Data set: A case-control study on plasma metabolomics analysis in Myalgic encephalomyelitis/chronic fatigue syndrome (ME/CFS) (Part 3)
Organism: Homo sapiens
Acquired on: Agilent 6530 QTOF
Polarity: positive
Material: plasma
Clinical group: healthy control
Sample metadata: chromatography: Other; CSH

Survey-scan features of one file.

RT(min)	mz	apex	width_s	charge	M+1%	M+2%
10.65	654.618	4.4e3	6	-	-	-
10.65	1034.910	2.7e3	6	-	-	-
10.66	922.861	4.0e3	8	-	-	-
10.66	724.695	3.4e3	7	1	54	-
10.66	242.123	3.3e3	2	-	-	-
10.66	669.633	3.2e3	8	-	-	-
10.66	465.374	2.4e3	8	-	-	-
10.67	566.946	4.8e3	24	-	-	-
10.67	751.715	3.8e3	9	-	-	-
10.67	520.886	3.8e3	22	-	-	-
10.67	738.709	3.7e3	7	1	54	-
10.67	302.145	3.6e3	10	-	-	-
10.67	435.320	3.5e3	13	-	-	-
10.67	381.284	3.4e3	5	-	-	-
10.67	778.596	2.8e3	13	-	-	-
10.67	866.798	2.8e3	2	-	-	-
10.67	140.902	2.4e3	18	-	-	-
10.68	931.806	1.1e4	7	-	-	-
10.68	957.846	4.1e3	5	-	-	-
10.68	254.242	3.3e3	14	-	-	-
10.68	350.308	2.5e3	4	-	-	-
10.68	998.900	9.3e3	6	-	-	-
10.68	752.723	3.6e3	3	1	51	-
10.68	258.098	2.5e3	4	-	-	-
10.68	205.189	2.4e3	10	-	-	-
10.68	739.708	2.3e3	5	-	-	-
10.69	267.254	5.5e3	18	-	-	-
10.69	390.285	3.4e3	7	-	-	-
10.70	197.177	8.3e3	17	-	-	-
10.70	535.912	4.8e3	21	-	-	-
10.70	300.144	4.4e3	5	-	-	-
10.70	196.865	3.0e3	6	-	-	-
10.70	975.903	2.5e3	4	-	-	-
10.71	559.950	5.6e3	19	-	-	-
10.71	544.922	2.4e3	12	-	-	-
10.72	914.818	9.1e3	10	-	-	-
10.72	562.951	7.1e3	24	-	-	-
10.72	551.928	4.3e3	22	1	37	-
10.72	199.173	3.6e3	12	-	-	-
10.72	138.906	3.2e3	16	-	-	-
10.72	338.091	3.0e3	15	-	-	-
10.72	258.100	2.4e3	5	-	-	-
10.73	1022.910	8.5e3	9	1	76	39
10.73	1036.926	5.2e3	8	1	63	37
10.73	206.092	3.7e3	3	-	-	-
10.73	236.166	4.6e3	11	-	-	-
10.73	238.210	3.4e3	6	-	-	-
10.73	256.820	3.2e3	5	-	-	-
10.73	545.930	2.9e3	17	-	-	-
10.74	255.235	7.5e3	17	-	-	-
10.74	195.121	3.6e3	9	-	-	-
10.74	252.227	3.5e3	15	-	-	-
10.74	230.138	3.3e3	7	-	-	-
10.74	752.714	2.7e3	5	-	-	-
10.74	414.271	2.6e3	4	-	-	-
10.75	242.224	5.3e3	11	-	-	-
10.75	508.865	3.0e3	19	-	-	-
10.75	979.843	2.9e3	6	-	-	-
10.75	748.038	2.8e3	22	-	-	-
10.75	159.031	2.4e3	11	-	-	-
10.76	187.060	6.5e3	14	-	-	-
10.76	167.150	2.8e3	5	-	-	-
10.77	694.650	4.2e3	7	1	67	-
10.77	126.106	2.6e3	4	-	-	-
10.77	1024.920	2.4e3	5	-	-	-
10.77	397.383	2.3e3	2	-	-	-
10.77	198.864	2.3e3	4	-	-	-
10.78	453.228	6.2e3	14	-	-	-
10.78	982.879	5.7e3	4	1	77	-
10.78	924.014	2.7e3	6	-	-	-
10.78	214.193	9.8e3	16	-	-	-
10.78	968.860	5.4e3	4	1	74	-
10.78	523.886	4.1e3	4	-	-	-
10.78	999.923	3.7e3	10	-	-	-
10.78	200.078	2.6e3	7	-	-	-
10.78	533.908	2.6e3	19	-	-	-
10.79	910.867	4.2e3	2	-	-	-
10.79	165.113	2.4e3	7	-	-	-
10.80	381.287	3.6e3	8	-	-	-
10.81	978.856	3.7e3	16	-	-	-
10.81	136.065	3.4e3	13	-	-	-
10.82	830.739	5.5e3	6	1	34	-
10.82	592.967	2.5e3	3	-	-	-
10.83	896.869	9.7e3	5	-	-	-
10.83	1688.522	9.7e3	6	1	135	75
10.83	913.714	6.1e3	6	-	-	-
10.83	559.957	5.4e3	7	-	-	-
10.83	1662.502	2.6e3	4	1	116	-
10.83	535.920	3.1e3	7	-	-	-
10.83	999.690	3.1e3	8	-	-	-
10.84	941.736	9.2e3	7	1	54	-
10.84	829.737	8.0e3	7	-	-	-
10.84	899.751	6.3e3	8	-	-	-
10.84	764.589	5.9e3	4	-	-	-
10.84	695.155	4.2e3	6	-	-	-
10.84	915.714	3.3e3	3	-	-	-
10.84	390.290	2.9e3	5	-	-	-
10.85	300.149	8.5e3	8	-	-	-
10.85	666.630	3.7e3	5	-	-	-
10.85	236.167	3.1e3	3	-	-	-
10.85	1022.966	2.8e3	3	-	-	-
10.85	886.847	2.5e3	4	-	-	-
10.85	243.210	2.4e3	7	-	-	-
10.85	533.915	2.4e3	4	-	-	-
10.86	997.685	5.3e3	8	1	57	-
10.86	872.749	5.1e3	4	-	-	-
10.86	577.525	4.9e3	7	1	60	-
10.86	866.826	4.2e3	8	-	-	-
10.86	178.121	3.3e3	9	-	-	-
10.86	165.114	3.2e3	13	-	-	-
10.86	914.711	3.1e3	3	-	-	-
10.86	859.797	2.6e3	5	1	81	-
10.86	545.939	2.5e3	9	-	-	-
10.86	187.064	2.4e3	3	-	-	-
10.87	663.462	7.5e3	8	-	-	-
10.87	979.852	4.2e3	7	-	-	-
10.87	866.814	2.8e3	3	-	-	-
10.87	214.089	2.3e3	7	-	-	-
10.88	258.100	5.2e3	6	-	-	-
10.88	275.276	3.8e3	14	-	-	-
10.88	230.141	3.6e3	7	-	-	-
10.88	964.918	3.5e3	6	-	-	-
10.88	239.151	3.0e3	6	-	-	-
10.88	940.736	1.0e4	8	-	-	-
10.88	242.123	4.9e3	9	-	-	-
10.88	195.122	4.5e3	22	-	-	-
10.88	913.890	3.6e3	5	-	-	-
10.89	194.118	6.3e3	7	-	-	-
10.89	219.208	2.7e3	7	-	-	-
10.89	752.578	2.4e3	5	-	-	-
10.89	126.106	2.4e3	2	-	-	-
10.89	1056.658	2.4e3	5	-	-	-
10.90	943.852	9.5e3	6	-	-	-
10.90	206.090	7.9e3	9	-	-	-
10.90	228.107	6.0e3	9	-	-	-
10.90	695.658	4.2e3	6	-	-	-
10.90	651.614	3.9e3	7	1	57	-
10.90	967.756	3.9e3	2	1	74	-
10.90	350.259	3.7e3	7	-	-	-
10.90	980.855	3.5e3	10	-	-	-
10.90	281.166	3.4e3	7	-	-	-
10.90	696.664	3.1e3	5	-	-	-
10.90	1058.647	3.1e3	5	-	-	-
10.90	870.762	3.0e3	3	-	-	-
10.90	1000.958	2.9e3	4	-	-	-
10.90	603.542	2.9e3	5	-	-	-
10.90	313.290	2.5e3	6	-	-	-
10.91	955.850	8.1e3	6	-	-	-
10.91	965.745	7.2e3	7	1	78	-
10.91	664.462	3.4e3	11	1	56	-
10.91	566.955	3.1e3	4	-	-	-
10.91	386.373	2.9e3	5	-	-	-
10.91	368.277	2.5e3	3	-	-	-
10.91	383.330	2.5e3	5	-	-	-
10.91	859.779	2.4e3	2	-	-	-
10.91	548.935	2.4e3	4	-	-	-
10.92	242.121	6.5e3	7	-	-	-
10.92	900.796	5.0e3	2	-	-	-
10.92	710.683	3.0e3	7	-	-	-
10.92	885.782	3.0e3	9	-	-	-
10.93	1327.198	1.0e4	2	1	18	-
10.93	381.281	4.3e3	8	-	-	-
10.93	480.396	8.8e3	8	1	29	-
10.93	352.249	7.0e3	13	1	28	-
10.93	910.805	6.6e3	5	-	-	-
10.93	738.710	6.3e3	5	1	61	-
10.93	952.831	6.0e3	3	-	-	-
10.93	150.027	4.5e3	11	-	-	-
10.93	976.908	4.4e3	6	-	-	-
10.93	694.650	4.0e3	4	-	-	-
10.93	300.290	3.9e3	8	-	-	-
10.93	550.628	3.5e3	24	-	-	-
10.93	642.617	3.0e3	2	1	44	-
10.93	666.619	2.9e3	2	-	-	-
10.93	696.654	2.8e3	4	-	-	-
10.93	748.047	2.7e3	10	-	-	-
10.93	323.195	2.4e3	17	-	-	-
10.94	464.375	6.1e3	19	1	43	-
10.94	923.752	4.8e3	4	1	90	58
10.94	724.696	4.3e3	5	-	-	-
10.94	695.647	3.8e3	3	-	-	-
10.94	368.270	3.6e3	4	-	-	-
10.95	752.727	7.5e3	5	-	-	-
10.95	752.563	3.0e3	17	-	-	-
10.95	778.597	2.9e3	12	-	-	-
10.96	414.271	2.7e3	5	-	-	-
10.96	560.954	2.5e3	18	-	-	-
10.97	863.792	5.5e3	6	-	-	-
10.98	1012.924	5.9e3	7	1	80	40
10.98	753.728	3.7e3	6	-	-	-
10.98	238.207	3.5e3	6	-	-	-
10.98	606.974	3.4e3	17	1	49	-
10.98	984.896	3.2e3	5	-	-	-
10.98	281.169	2.4e3	8	-	-	-
10.98	255.234	6.6e3	9	-	-	-
10.99	862.786	8.2e3	6	-	-	-
10.99	255.237	6.0e3	4	-	-	-
10.99	269.250	2.9e3	4	-	-	-
10.99	450.350	2.8e3	8	-	-	-
11.00	138.125	3.9e3	14	-	-	-
